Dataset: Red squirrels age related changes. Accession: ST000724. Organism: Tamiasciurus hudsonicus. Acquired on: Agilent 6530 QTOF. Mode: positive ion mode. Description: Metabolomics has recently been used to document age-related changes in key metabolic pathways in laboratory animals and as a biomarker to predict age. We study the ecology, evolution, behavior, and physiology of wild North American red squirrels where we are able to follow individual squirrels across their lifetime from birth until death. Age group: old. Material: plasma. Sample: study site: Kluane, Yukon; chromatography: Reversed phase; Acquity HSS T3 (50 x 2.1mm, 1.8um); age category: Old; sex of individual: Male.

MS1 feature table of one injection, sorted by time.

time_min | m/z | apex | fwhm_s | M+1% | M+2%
21.93 | 263.236 | 5.4e3 | 6 | - | -
21.93 | 293.213 | 3.6e3 | 4 | - | -
21.93 | 641.470 | 3.5e3 | 3 | - | -
21.93 | 635.453 | 3.3e3 | 4 | - | -
21.94 | 266.639 | 7.4e3 | 5 | - | -
21.94 | 343.224 | 5.2e3 | 5 | - | -
21.94 | 351.248 | 3.6e3 | 5 | - | -
21.94 | 333.242 | 3.5e3 | 5 | - | -
21.94 | 255.231 | 2.9e3 | 5 | - | -
21.95 | 373.237 | 1.7e4 | 4 | 24 | -
21.95 | 295.224 | 4.4e3 | 6 | - | -
21.95 | 269.226 | 3.7e3 | 5 | - | -
21.96 | 442.389 | 1.3e4 | 4 | 31 | -
21.96 | 305.247 | 5.5e3 | 6 | - | -
21.96 | 341.211 | 3.8e3 | 3 | - | -
21.96 | 453.299 | 1.3e4 | 3 | - | -
21.96 | 141.959 | 9.9e3 | 8 | - | -
21.96 | 457.295 | 5.0e3 | 3 | - | -
21.96 | 335.211 | 3.2e3 | 5 | - | -
21.96 | 491.304 | 2.8e3 | 4 | - | -
21.97 | 279.231 | 1.3e4 | 3 | - | -
21.97 | 307.232 | 5.7e3 | 5 | - | -
21.97 | 443.309 | 3.9e3 | 3 | - | -
21.97 | 317.210 | 3.4e3 | 4 | - | -
21.97 | 475.309 | 3.1e3 | 4 | - | -
21.98 | 341.262 | 6.8e3 | 8 | - | -
21.98 | 142.986 | 2.9e3 | 4 | - | -
21.99 | 600.281 | 4.9e3 | 2 | 36 | 37
21.99 | 428.770 | 3.7e3 | 2 | - | -
22.00 | 610.307 | 3.1e3 | 4 | 33 | -
22.00 | 487.324 | 2.9e3 | 7 | 42 | -
22.01 | 798.977 | 1.6e4 | 3 | 94 | -
22.01 | 288.634 | 1.6e4 | 5 | 32 | -
22.01 | 801.984 | 1.4e4 | 3 | 98 | -
22.01 | 548.301 | 1.2e4 | 3 | 58 | -
22.01 | 287.633 | 9.1e3 | 4 | 30 | -
22.01 | 604.293 | 5.5e3 | 4 | 48 | 21
22.01 | 807.965 | 4.8e3 | 3 | 77 | -
22.01 | 558.295 | 4.7e3 | 4 | - | -
22.01 | 270.279 | 4.2e3 | 3 | - | -
22.01 | 806.963 | 4.0e3 | 3 | - | -
22.01 | 546.795 | 3.6e3 | 3 | - | -
22.01 | 547.801 | 3.2e3 | 3 | - | -
22.01 | 287.133 | 3.1e3 | 4 | - | -
22.02 | 810.973 | 6.6e3 | 3 | 74 | -
22.02 | 289.632 | 6.1e3 | 4 | - | -
22.02 | 813.983 | 5.1e3 | 3 | 90 | -
22.02 | 560.296 | 4.8e3 | 4 | 49 | -
22.02 | 531.332 | 2.9e3 | 3 | - | -
22.02 | 779.967 | 2.8e3 | 3 | 82 | -
22.03 | 551.312 | 1.2e4 | 3 | 65 | -
22.03 | 997.624 | 9.2e3 | 3 | 52 | -
22.03 | 559.301 | 3.4e3 | 5 | 46 | -
22.03 | 529.291 | 2.8e3 | 4 | - | -
22.04 | 563.309 | 4.8e3 | 2 | 53 | -
22.04 | 301.633 | 3.1e3 | 4 | - | -
22.05 | 260.639 | 1.1e4 | 4 | 32 | -
22.05 | 382.272 | 1.0e4 | 5 | - | -
22.05 | 258.624 | 6.9e3 | 4 | 25 | -
22.05 | 300.634 | 5.8e3 | 4 | 38 | -
22.05 | 341.208 | 5.4e3 | 4 | - | -
22.05 | 530.794 | 2.9e3 | 3 | - | -
22.05 | 299.633 | 2.8e3 | 4 | 35 | -
22.06 | 590.322 | 9.7e3 | 3 | 38 | 12
22.06 | 385.292 | 1.7e4 | 5 | 28 | -
22.06 | 524.278 | 1.0e4 | 3 | 34 | -
22.06 | 585.339 | 5.2e3 | 3 | 41 | -
22.06 | 270.624 | 5.0e3 | 3 | - | -
22.07 | 526.297 | 9.2e3 | 2 | - | -
22.08 | 184.985 | 1.6e4 | 14 | 9 | 40
22.08 | 99.969 | 7.7e3 | 6 | - | -
22.08 | 275.164 | 7.4e3 | 3 | - | -
22.08 | 140.994 | 5.8e3 | 14 | - | -
22.08 | 508.340 | 4.7e3 | 3 | - | -
22.08 | 116.986 | 3.7e3 | 6 | - | -
22.08 | 126.984 | 3.7e3 | 5 | - | -
22.08 | 167.013 | 3.0e3 | 13 | - | -
22.08 | 101.965 | 2.8e3 | 7 | - | -
22.08 | 536.398 | 2.8e3 | 2 | - | -
22.09 | 416.373 | 1.1e4 | 3 | - | -
22.09 | 145.954 | 8.2e3 | 14 | 9 | 17
22.09 | 407.336 | 5.8e3 | 4 | - | -
22.09 | 353.209 | 5.3e3 | 3 | 30 | -
22.09 | 331.228 | 4.6e3 | 4 | - | -
22.09 | 307.230 | 3.8e3 | 5 | - | -
22.09 | 371.269 | 3.5e3 | 3 | - | -
22.10 | 299.258 | 1.5e4 | 3 | 19 | -
22.10 | 253.181 | 1.3e4 | 3 | - | -
22.10 | 424.363 | 9.6e3 | 5 | - | -
22.10 | 311.258 | 8.9e3 | 3 | 21 | -
22.10 | 375.257 | 3.3e3 | 3 | - | -
22.10 | 245.160 | 3.0e3 | 3 | - | -
22.11 | 469.397 | 5.6e3 | 3 | - | -
22.11 | 436.770 | 2.9e3 | 2 | - | -
22.11 | 288.634 | 1.7e4 | 3 | 34 | -
22.11 | 512.415 | 1.3e4 | 3 | 38 | 10
22.11 | 289.632 | 8.2e3 | 3 | - | -
22.11 | 287.634 | 7.9e3 | 3 | - | -
22.11 | 287.135 | 3.7e3 | 3 | - | -
22.11 | 605.290 | 2.8e3 | 2 | - | -
22.12 | 807.961 | 8.8e3 | 3 | 88 | -
22.12 | 802.986 | 4.4e3 | 3 | - | -
22.12 | 547.798 | 4.2e3 | 3 | - | -
22.12 | 552.315 | 2.9e3 | 4 | - | -
22.13 | 810.975 | 9.0e3 | 4 | 90 | -
22.13 | 819.961 | 3.8e3 | 5 | 84 | -
22.16 | 547.343 | 7.8e3 | 3 | - | -
22.16 | 822.976 | 3.2e3 | 4 | 98 | -
22.16 | 283.263 | 1.7e4 | 7 | 22 | -
22.16 | 551.315 | 1.3e4 | 5 | 63 | -
22.16 | 560.299 | 5.4e3 | 6 | 65 | -
22.16 | 563.320 | 3.8e3 | 4 | - | -
22.16 | 556.442 | 3.7e3 | 6 | - | -
22.16 | 265.253 | 2.9e3 | 8 | - | -
22.17 | 561.397 | 1.3e4 | 6 | 30 | -
22.17 | 955.580 | 9.3e3 | 3 | 56 | 21
22.17 | 590.324 | 6.2e3 | 6 | - | -
22.17 | 563.811 | 3.0e3 | 5 | 59 | -
22.18 | 979.583 | 6.9e3 | 3 | 56 | 21
22.18 | 605.424 | 6.3e3 | 4 | 32 | -
22.18 | 530.793 | 4.2e3 | 4 | - | -
22.18 | 802.475 | 3.3e3 | 3 | 35 | -
22.19 | 527.308 | 1.8e4 | 4 | 45 | -
22.19 | 995.611 | 8.6e3 | 3 | 47 | -
22.19 | 269.247 | 6.0e3 | 4 | - | -
22.19 | 777.966 | 5.3e3 | 5 | 45 | -
22.19 | 789.971 | 5.3e3 | 4 | 77 | -
22.19 | 258.624 | 5.1e3 | 6 | 30 | -
22.19 | 506.296 | 4.8e3 | 3 | - | -
22.19 | 515.810 | 3.6e3 | 3 | - | -
22.19 | 292.147 | 3.5e3 | 4 | - | -
22.19 | 765.961 | 3.3e3 | 3 | 45 | -
22.20 | 524.284 | 1.5e4 | 4 | 32 | -
22.20 | 291.647 | 1.1e4 | 6 | 34 | -
22.20 | 536.301 | 6.7e3 | 4 | 50 | -
22.20 | 419.279 | 6.2e3 | 6 | 36 | -
22.20 | 786.977 | 5.3e3 | 4 | 82 | -
22.20 | 774.976 | 4.1e3 | 3 | 73 | -
22.20 | 535.308 | 3.0e3 | 4 | - | -
22.21 | 458.348 | 4.5e3 | 4 | - | -
22.21 | 240.102 | 3.0e3 | 4 | - | -
22.21 | 454.295 | 8.7e3 | 3 | 30 | -
22.22 | 531.326 | 4.0e3 | 4 | 39 | 43
22.23 | 294.174 | 4.4e3 | 3 | - | -
22.24 | 303.197 | 6.7e3 | 3 | - | -
22.24 | 353.177 | 6.0e3 | 4 | - | -
22.24 | 600.280 | 3.6e3 | 4 | - | -
22.25 | 415.321 | 9.4e3 | 3 | 36 | -
22.25 | 437.303 | 6.7e3 | 3 | - | -
22.25 | 305.247 | 4.0e3 | 6 | - | -
22.25 | 116.985 | 3.5e3 | 6 | - | -
22.26 | 590.425 | 1.3e4 | 4 | 37 | -
22.26 | 331.226 | 1.0e4 | 3 | 25 | -
22.26 | 292.655 | 9.6e3 | 3 | - | -
22.26 | 309.240 | 7.1e3 | 7 | - | -
22.26 | 357.239 | 4.2e3 | 2 | - | -
22.26 | 311.255 | 3.7e3 | 3 | - | -
22.26 | 529.367 | 3.3e3 | 4 | - | -
22.26 | 167.012 | 2.9e3 | 5 | - | -
22.26 | 168.982 | 2.9e3 | 5 | - | -
22.26 | 573.395 | 2.8e3 | 3 | 42 | -
22.26 | 634.452 | 1.1e4 | 4 | 44 | -
22.26 | 145.954 | 9.7e3 | 6 | - | -
22.26 | 141.959 | 8.7e3 | 6 | - | -
22.26 | 387.254 | 8.2e3 | 4 | 21 | -
22.26 | 99.969 | 7.6e3 | 7 | - | -
22.26 | 140.995 | 7.1e3 | 6 | - | -
22.26 | 333.241 | 5.2e3 | 5 | - | -
22.26 | 101.965 | 3.5e3 | 6 | - | -
22.26 | 365.268 | 3.4e3 | 4 | - | -
22.26 | 396.207 | 3.3e3 | 4 | - | -
22.26 | 126.985 | 2.8e3 | 6 | - | -
22.27 | 299.258 | 1.7e4 | 4 | 22 | -
22.27 | 678.477 | 7.9e3 | 4 | 50 | -
22.27 | 417.328 | 7.1e3 | 3 | - | -
22.27 | 439.318 | 5.5e3 | 2 | 24 | -
22.27 | 601.369 | 4.7e3 | 2 | - | -
22.27 | 363.252 | 4.5e3 | 2 | - | -
22.27 | 561.379 | 3.7e3 | 2 | - | -
22.27 | 576.280 | 3.5e3 | 5 | 36 | 46
22.28 | 727.460 | 1.7e4 | 3 | 39 | 13
22.28 | 570.354 | 1.1e4 | 3 | 36 | -
22.28 | 416.772 | 8.1e3 | 2 | - | -
22.28 | 722.505 | 5.8e3 | 3 | 38 | -
22.28 | 580.294 | 5.6e3 | 3 | - | -
22.28 | 296.147 | 3.1e3 | 9 | - | -
22.29 | 765.986 | 1.4e4 | 5 | 96 | -
22.29 | 771.482 | 1.3e4 | 4 | - | -
22.29 | 276.634 | 1.2e4 | 6 | 34 | -
22.29 | 297.147 | 1.0e4 | 8 | 31 | -
22.29 | 275.634 | 6.0e3 | 7 | 38 | -
22.29 | 766.987 | 5.9e3 | 4 | - | -
22.29 | 277.632 | 5.8e3 | 7 | 31 | -
22.29 | 523.799 | 4.6e3 | 4 | - | -
22.29 | 298.148 | 4.1e3 | 6 | - | -
22.29 | 767.505 | 3.4e3 | 4 | - | -
22.29 | 599.438 | 3.4e3 | 5 | - | -
22.30 | 771.964 | 1.5e4 | 4 | 93 | -
22.30 | 524.801 | 1.4e4 | 5 | 101 | -
22.30 | 772.964 | 9.8e3 | 4 | 74 | -
